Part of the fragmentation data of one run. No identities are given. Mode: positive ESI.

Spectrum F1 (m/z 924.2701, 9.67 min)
Vs 50-100%	299.061	359.028	285.009	355.069
S 15-50%	91.057	225.043	167.055	303.020	268.978	223.063	149.045
M 4-15%	281.051	73.047	341.017	283.031	324.987	342.996	202.902

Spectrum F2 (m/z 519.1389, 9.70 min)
Vs 50-100%	281.018	503.090
S 15-50%	415.047
M 4-15%	340.977	502.458	298.993
W 0-4%	221.030	265.059

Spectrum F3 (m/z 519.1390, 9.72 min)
Vs 50-100%	281.000	503.032
S 15-50%	414.990
M 4-15%	340.970	298.982	221.025
W 0-4%	264.965	501.810

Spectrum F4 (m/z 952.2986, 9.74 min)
Vs 50-100%	429.047	355.016
S 15-50%	341.040	371.027	445.047	324.930	281.010
M 4-15%	503.086	920.088	934.116	266.998	862.116	431.047
W 0-4%	432.057	518.980	743.982	889.223	430.027

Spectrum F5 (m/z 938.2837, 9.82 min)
Vs 50-100%	429.000	354.982
S 15-50%	340.949	371.011	920.089	445.035	324.989
M 4-15%	503.023	281.044	903.245	266.923	888.531	519.091	889.169	676.016	326.903
W 0-4%	902.640	415.067

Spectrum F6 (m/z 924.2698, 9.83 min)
Vs 50-100%	299.061	285.009	359.028
S 15-50%	355.069	225.043	91.057	167.056	303.020	268.978	73.046
M 4-15%	223.064	281.051	283.030	227.022	149.045	266.999	135.865	222.796

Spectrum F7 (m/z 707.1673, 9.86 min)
Vs 50-100%	485.077	689.138
S 15-50%	691.083	541.209	432.103	433.047	431.071	615.268	434.145
M 4-15%	411.141	633.183	356.992	467.150	448.086	374.179	342.985	358.032	300.165

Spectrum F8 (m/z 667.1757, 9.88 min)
Vs 50-100%	429.095
S 15-50%	445.135	651.115	548.283
M 4-15%	341.007	407.267	355.149	642.965	640.920	503.284	438.400	488.228	209.139	579.037	519.049	474.947
W 0-4%	638.967	593.403

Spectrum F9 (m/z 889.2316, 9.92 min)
Vs 50-100%	871.051
S 15-50%	873.014
M 4-15%	355.063	857.009	428.998	649.165	340.957	517.187	575.027	325.021	723.178	858.812	591.097
W 0-4%	667.163	871.777	519.123	445.079	873.967

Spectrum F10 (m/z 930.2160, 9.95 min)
Vs 50-100%	709.103	915.074
S 15-50%	899.217	708.258	635.077	432.276	913.092	633.711	895.962
M 4-15%	707.152	431.042	543.140	841.082	894.654	916.197	434.178	359.038	358.187

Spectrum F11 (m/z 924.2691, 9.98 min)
Vs 50-100%	299.061	359.028	285.009	355.069
S 15-50%	91.057	225.042	167.055	303.020	268.978	223.064	149.045
M 4-15%	281.050	73.047	342.996	344.976	227.022	283.030	239.095

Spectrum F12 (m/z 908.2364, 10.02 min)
Vs 50-100%	299.061	359.028	285.009
S 15-50%	355.070	225.043	91.057	303.020	223.063	268.978	167.055
M 4-15%	281.051	227.022	73.047	149.045	283.031	342.997	266.999	341.017

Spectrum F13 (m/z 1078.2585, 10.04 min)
Vs 50-100%	857.117	1061.122
S 15-50%	856.212	1063.171	855.201	783.138	1062.114
M 4-15%	1005.182	781.197	858.207	782.205	617.073	541.964
W 0-4%	541.159	468.001	691.099	543.087	616.319

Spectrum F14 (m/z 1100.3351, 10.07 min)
Vs 50-100%	429.010	354.981	503.084	445.085
S 15-50%	340.916	1068.128	371.084	324.812
M 4-15%	1011.871	1084.699	415.003	1010.099	1082.113	1069.086	519.123	577.035	1036.612	1037.398

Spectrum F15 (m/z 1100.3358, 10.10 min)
Vs 50-100%	355.006	429.068	430.099	1069.117	341.004	1083.095	445.030	355.993	1011.006	503.125
S 15-50%	504.165	997.065	371.134	342.020	324.925	1084.611	446.095	326.959

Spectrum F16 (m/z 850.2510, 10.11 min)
Vs 50-100%	299.061	285.009	359.028
S 15-50%	355.070	91.057	225.043	167.055	303.020	268.978	223.063	281.049	149.045
M 4-15%	73.047	344.977	283.030	227.022	342.998	373.080

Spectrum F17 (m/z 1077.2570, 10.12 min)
Vs 50-100%	856.162
S 15-50%	855.260	1062.231
M 4-15%	782.241	1060.300	930.020	542.200
W 0-4%	781.115	857.141	616.143	1003.382	1061.357	634.282	1004.274	541.248	690.266	708.107	1045.913

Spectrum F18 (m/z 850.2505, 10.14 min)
Vs 50-100%	299.061	359.028	285.009	355.069
S 15-50%	91.057	225.043	303.020	167.055	268.978	223.064
M 4-15%	281.050	73.047	283.030	149.045	239.095	227.022	286.989	324.986

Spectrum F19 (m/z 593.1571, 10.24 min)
Vs 50-100%	355.035
M 4-15%	371.032	266.994	577.006	481.245
W 0-4%	281.120	575.612

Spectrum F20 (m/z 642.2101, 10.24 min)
Vs 50-100%	237.079	299.061	91.057	285.009	355.069
S 15-50%	359.028	303.020	225.043	268.978	223.063	167.055
M 4-15%	281.050	239.095	73.047	341.017	373.079	149.045	227.022

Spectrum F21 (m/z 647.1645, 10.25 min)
Vs 50-100%	358.035	359.027	357.067	615.079
S 15-50%	374.067	598.074	612.097	360.021	450.070	373.103	448.082	356.094	376.163	375.116	597.420	449.184
M 4-15%	447.160	425.185

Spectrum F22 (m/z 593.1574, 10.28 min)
Vs 50-100%	354.995
S 15-50%	481.292	266.955	371.099
M 4-15%	576.949	575.282	335.201	281.091
W 0-4%	557.444	369.192	339.091	221.168	555.341	489.182	559.505	577.629	250.929

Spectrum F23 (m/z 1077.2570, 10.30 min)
Vs 50-100%	856.134
S 15-50%	1062.158	855.200	782.265
M 4-15%	781.132	541.180	1060.286	1004.251	930.190
W 0-4%	1061.220	856.791	708.108	616.193	1063.117	542.194	615.071	911.202	969.130

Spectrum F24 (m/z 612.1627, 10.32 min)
Vs 50-100%	299.061	225.043
S 15-50%	223.063	355.070	285.009	91.057
M 4-15%	281.050	227.022	167.056	303.020	268.978	283.031	73.047
W 0-4%	373.081	266.998	417.130	227.780	367.075

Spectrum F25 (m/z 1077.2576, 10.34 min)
Vs 50-100%	856.135
S 15-50%	1062.215	855.224	1043.151	782.215	1042.119	1004.309
M 4-15%	326.959	432.073	504.985	357.101	355.047	447.035	356.109	358.055	1060.308	431.164	373.073

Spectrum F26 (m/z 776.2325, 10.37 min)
Vs 50-100%	299.061	91.057	359.028	285.009	355.070
S 15-50%	225.043	223.064	268.978	167.055	303.020
M 4-15%	281.050	73.046	149.045	344.976	227.022	342.997	373.080	341.018

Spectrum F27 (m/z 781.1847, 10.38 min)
Vs 50-100%	559.085
S 15-50%	765.102	763.124	541.094	485.052
M 4-15%	615.137	467.033	283.152	707.170	506.154	766.203	432.154	559.963	746.019	507.183	505.204	433.097
W 0-4%	282.062

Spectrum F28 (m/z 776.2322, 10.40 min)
Vs 50-100%	299.061	91.057	285.009	359.028
S 15-50%	355.070	225.043	223.064	167.055	303.020	268.978
M 4-15%	149.045	281.050	73.046	341.017	227.022	344.975	373.080	342.996

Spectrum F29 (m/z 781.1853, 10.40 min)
Vs 50-100%	559.082	765.135
S 15-50%	763.149	506.051	282.974	746.068	432.125	280.993	508.032	507.122	284.021	282.046	358.044	357.083	448.036	485.168	342.920	504.995

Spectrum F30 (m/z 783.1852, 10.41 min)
Vs 50-100%	783.186
M 4-15%	781.187	198.117	219.765	299.141	81.950	447.917	110.093	220.955	532.727
W 0-4%	68.913	273.816	688.717	764.527	662.123	337.209	545.187	169.163

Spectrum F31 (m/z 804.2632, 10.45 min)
Vs 50-100%	280.998	502.989	429.027	355.024	371.052	445.050	340.976
M 4-15%	414.984	266.946	264.957	325.010	297.035	519.071	741.112	248.917	250.998	326.995
W 0-4%	299.025

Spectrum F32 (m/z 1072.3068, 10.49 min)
Vs 50-100%	299.061	285.009	359.028
S 15-50%	355.070	91.057	225.042	167.055	303.020	268.978	149.045	223.064	283.031	342.997
M 4-15%	73.047	281.051	239.095	227.022	341.017

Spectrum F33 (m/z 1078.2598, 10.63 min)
Vs 50-100%	857.242
S 15-50%	1063.263	1061.194	856.202	855.261	783.162	1047.152
M 4-15%	989.164	931.210	782.116	1062.589	357.069	1044.051	1005.225	1063.940	707.234	615.119	781.259

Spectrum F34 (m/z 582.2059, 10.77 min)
Vs 50-100%	237.079
M 4-15%	220.862	128.113	375.406	253.178	284.260	252.103	484.525	237.890	314.667
W 0-4%	499.507	507.061	513.488	241.250	383.074	347.311	286.727	468.281

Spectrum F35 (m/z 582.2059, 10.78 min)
Vs 50-100%	537.993	421.740	324.813	480.509	481.522	305.995	323.138	242.109	321.233	215.858	216.795	262.907	163.181	195.837	194.126

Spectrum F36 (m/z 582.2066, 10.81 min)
Vs 50-100%	533.006	237.029
M 4-15%	311.062	371.109	206.972	564.470	355.026	522.439	344.291
W 0-4%	566.012

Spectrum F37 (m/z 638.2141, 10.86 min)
Vs 50-100%	355.057
S 15-50%	416.098
M 4-15%	549.976	311.327	267.055	595.112	621.927	461.964	475.969	357.205	577.165	327.976	283.308	415.170	620.676	250.856	612.924	566.287

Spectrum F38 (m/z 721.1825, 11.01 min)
Vs 50-100%	432.060	686.059	434.046	433.018	431.051
S 15-50%	429.944	358.043	357.039	448.136	344.034	342.986	689.093	450.103	374.063
M 4-15%	672.020	449.088	359.074	345.085

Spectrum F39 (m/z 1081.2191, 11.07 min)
Vs 50-100%	1063.156	991.078
S 15-50%	1049.102
M 4-15%	855.188	1065.089
W 0-4%	859.111	693.139	959.119	619.060

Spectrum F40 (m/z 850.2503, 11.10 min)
Vs 50-100%	299.061	359.028	285.009	355.070
S 15-50%	91.057	225.043	167.055	303.020	223.064	268.978
M 4-15%	149.045	281.051	73.047	344.977	286.989	227.023	341.017	239.095

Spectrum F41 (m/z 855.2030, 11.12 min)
Vs 50-100%	633.080
S 15-50%	839.103	541.019	559.090	837.136
M 4-15%	634.141	615.115	840.138	781.240	467.091
W 0-4%	689.296	707.086	542.087	485.162	357.018

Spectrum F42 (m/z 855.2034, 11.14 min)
Vs 50-100%	633.091
S 15-50%	839.200	357.094	357.951	541.188	358.925	837.189	559.138	356.002
M 4-15%	819.542	355.124	781.224	281.982	433.112	446.105	283.034	360.028	467.079

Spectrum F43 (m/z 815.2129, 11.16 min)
Vs 50-100%	354.993
M 4-15%	281.058	429.114	503.145	415.047	267.014	577.190	341.139	324.850
W 0-4%	251.119	799.068	327.037	559.525	445.186	769.532	675.551	667.131	587.374

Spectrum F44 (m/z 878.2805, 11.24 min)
Vs 50-100%	354.987
S 15-50%	371.093	280.984	429.136	445.037	340.983
M 4-15%	502.976	266.945	542.162	324.966	789.830	541.059	814.917	415.073
W 0-4%	326.971	519.151	576.989	296.987

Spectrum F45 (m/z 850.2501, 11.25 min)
Vs 50-100%	299.061	285.009	359.028	355.070
S 15-50%	91.057	225.043	303.020	223.063	268.978	167.055
M 4-15%	149.045	73.046	281.051	227.021	239.095	341.018	342.998	344.976

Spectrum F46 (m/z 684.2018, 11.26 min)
Vs 50-100%	429.050	341.011
S 15-50%	355.034
M 4-15%	324.987	266.987
W 0-4%	281.033	221.049	358.928

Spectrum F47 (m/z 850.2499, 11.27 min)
Vs 50-100%	299.061	359.028	285.009	355.069	91.057
S 15-50%	225.043	303.020	167.055	268.978	223.063	149.045
M 4-15%	344.976	342.998	281.051	227.022	341.016	73.047	239.095

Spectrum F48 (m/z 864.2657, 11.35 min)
Vs 50-100%	237.079	299.062	359.029	285.010
S 15-50%	355.070	167.055	91.057	303.021	268.978	225.043	223.064
M 4-15%	73.047	149.045	281.050	239.094	227.022	344.975	341.016

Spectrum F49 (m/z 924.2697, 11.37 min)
Vs 50-100%	359.028	299.061	285.009	355.069
S 15-50%	91.057	225.043	303.020	167.055	268.978	223.063	149.045
M 4-15%	341.017	342.996	281.050	73.046	283.030	239.094	286.988

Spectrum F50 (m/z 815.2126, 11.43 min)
Vs 50-100%	355.015
S 15-50%	503.006	281.083
M 4-15%	266.984	799.070	429.101	250.967	340.953	724.671	415.049	796.757	326.973	535.390	249.051
W 0-4%	661.412	559.582	325.016	792.512

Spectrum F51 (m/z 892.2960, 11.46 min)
Vs 50-100%	354.999
S 15-50%	429.037	829.116	280.983	503.036	445.040	340.933	371.074
M 4-15%	266.975	803.927	802.134	563.187	324.882	414.925
W 0-4%	577.093	815.267	519.088	814.524

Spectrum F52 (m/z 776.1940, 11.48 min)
Vs 50-100%	489.011	727.077	710.993
S 15-50%	519.037	355.017	400.940	741.005	414.989	445.035	371.016
M 4-15%	281.003	726.410	548.975	622.962	340.969	593.061	266.937	326.910

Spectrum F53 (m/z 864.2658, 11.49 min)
Vs 50-100%	237.079	299.062	359.028	285.009
S 15-50%	355.070	91.057	225.043	167.055	303.020	268.978	223.063
M 4-15%	344.974	73.047	281.051	239.095	149.045	227.021	267.000

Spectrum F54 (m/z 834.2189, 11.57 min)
Vs 50-100%	299.061	285.010
S 15-50%	225.043	359.028	355.069	91.057	223.064	303.020	268.978
M 4-15%	227.022	281.050	167.055	73.046	283.030	149.045
W 0-4%	342.998	373.082	267.000

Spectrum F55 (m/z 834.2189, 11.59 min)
Vs 50-100%	299.061	285.009
S 15-50%	225.043	355.069	359.028	91.057	223.063	303.020	268.978
M 4-15%	281.051	167.055	227.022	73.047	283.031	149.045	373.080	286.989
W 0-4%	266.999

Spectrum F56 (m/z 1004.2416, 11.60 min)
Vs 50-100%	783.137	915.137	988.974
S 15-50%	782.194	987.191	781.235	973.152
M 4-15%	709.183	857.160	931.241	543.118	708.355	784.238	990.025	541.192	916.182	542.133	707.218

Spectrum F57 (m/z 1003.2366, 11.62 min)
Vs 50-100%	782.141
S 15-50%	781.146	988.145	783.170	708.196
M 4-15%	541.085	707.125	616.100	542.106	987.225	989.289	986.165	615.156	930.283
W 0-4%	855.347	856.247	467.112

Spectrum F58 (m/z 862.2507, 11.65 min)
Vs 50-100%	355.005	371.049	429.019	340.977
S 15-50%	445.025	280.970	266.953	324.922
M 4-15%	431.162	372.055	250.886	356.131	430.177	447.100	343.126	372.977	356.990
W 0-4%	670.026

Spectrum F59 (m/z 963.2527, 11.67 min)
Vs 50-100%	931.129
S 15-50%	873.147	945.149
M 4-15%	931.920
W 0-4%	926.615	947.962	429.521	925.608	947.270

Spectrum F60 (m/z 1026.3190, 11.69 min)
Vs 50-100%	429.016	502.992	340.947	354.991
S 15-50%	445.047	371.032	324.921	994.185
M 4-15%	414.990	963.111	519.088	326.922	936.035	1008.164	962.240
W 0-4%	428.008	995.208	976.071

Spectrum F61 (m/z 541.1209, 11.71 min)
Vs 50-100%	508.072
S 15-50%	524.124	284.019	283.016	285.083
M 4-15%	506.939	286.086	282.095	420.025	281.146	523.147
W 0-4%	418.164	419.071	344.078

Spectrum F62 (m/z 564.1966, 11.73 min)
Vs 50-100%	503.055	476.203	546.462
S 15-50%	519.189	281.102	320.353	475.013	282.334	436.657	519.938
M 4-15%	280.204	423.027	394.112	526.146	267.189	522.468	460.017	221.246

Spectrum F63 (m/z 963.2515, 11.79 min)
Vs 50-100%	931.212	873.124
S 15-50%	945.167	947.010
M 4-15%	927.478	899.266	815.164	940.002	900.292	518.961	723.255	923.553	891.339	931.921	592.919
W 0-4%	918.750	662.770	818.219

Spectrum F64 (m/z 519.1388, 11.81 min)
Vs 50-100%	299.062
S 15-50%	167.055	344.976	91.057	149.045
M 4-15%	281.051	225.043	239.095	283.030	359.028
W 0-4%	73.047	223.064	221.084

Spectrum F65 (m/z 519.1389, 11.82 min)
Vs 50-100%	299.062
S 15-50%	167.056	91.057	344.976	149.045
M 4-15%	281.051	225.043	239.095	283.031	359.028
W 0-4%	73.047	221.084	223.064

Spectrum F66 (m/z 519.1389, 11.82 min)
Vs 50-100%	299.062	503.108
S 15-50%	281.051	415.037
M 4-15%	359.028	283.031
W 0-4%	239.095

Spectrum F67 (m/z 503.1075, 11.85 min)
Vs 50-100%	299.062	167.055
S 15-50%	344.976	91.057	149.045
M 4-15%	239.095	281.051	359.028	283.030	221.084
W 0-4%	73.047	225.043	114.073	326.964

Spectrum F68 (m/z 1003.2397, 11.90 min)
Vs 50-100%	782.087
S 15-50%	988.202	781.087	560.156
M 4-15%	544.032	559.029	708.086	930.322	541.092	543.086	542.019	985.733	856.080	507.967	356.954	355.956	507.057	876.182

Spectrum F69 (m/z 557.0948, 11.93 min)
Vs 50-100%	538.905	540.917	533.819
S 15-50%	512.862	520.912	515.995	518.844	527.342	529.007	395.000	547.641	554.903	510.820	543.179	548.274	539.835	498.958	551.168

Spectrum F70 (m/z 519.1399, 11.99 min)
Vs 50-100%	299.062
S 15-50%	167.055	344.976	91.057	149.045
M 4-15%	281.051	283.030	239.095	225.043	359.028
W 0-4%	73.047	223.064	221.084

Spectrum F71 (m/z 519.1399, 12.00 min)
Vs 50-100%	299.062	503.108
S 15-50%	281.051	415.037
M 4-15%	359.029	283.030
W 0-4%	239.095	503.018

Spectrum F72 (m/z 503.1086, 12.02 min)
Vs 50-100%	299.062	167.056
S 15-50%	344.976	91.057	149.045	239.095
M 4-15%	281.051	359.028	283.031	73.047	221.084
W 0-4%	114.073	225.043	342.998	415.038

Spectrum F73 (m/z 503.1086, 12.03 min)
Vs 50-100%	299.062	415.037
S 15-50%	281.051	359.029
M 4-15%	283.031	239.095	341.017
W 0-4%	221.084	344.976

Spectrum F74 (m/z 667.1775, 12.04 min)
Vs 50-100%	518.993	651.027
S 15-50%	651.979	444.990	518.000	428.978	517.004
M 4-15%	586.749	443.012	579.292	502.989	635.971	484.952	602.901	648.997	443.971	658.266	371.035

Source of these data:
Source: Cyanobacteria
Mass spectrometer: LTQ Orbitrap Elite
Preparation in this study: LTQ Orbitrap Elite, high-resolution Orbitrap readout; targeted and DDA MS2 and MS3 with HCD and CID fragmentation.
Study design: High-resolution MS2 and MS3 fragmentation experiments on the cyanobacterial natural product toronamide, acquired in targeted and data-dependent modes with HCD and CID. The runs compare acquisition methods rather than biological conditions.
Sample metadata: run type: standard; material: toronamide; method: MS2 CID and HCD
Title: Toronamide high-resolution MS2 and MS3
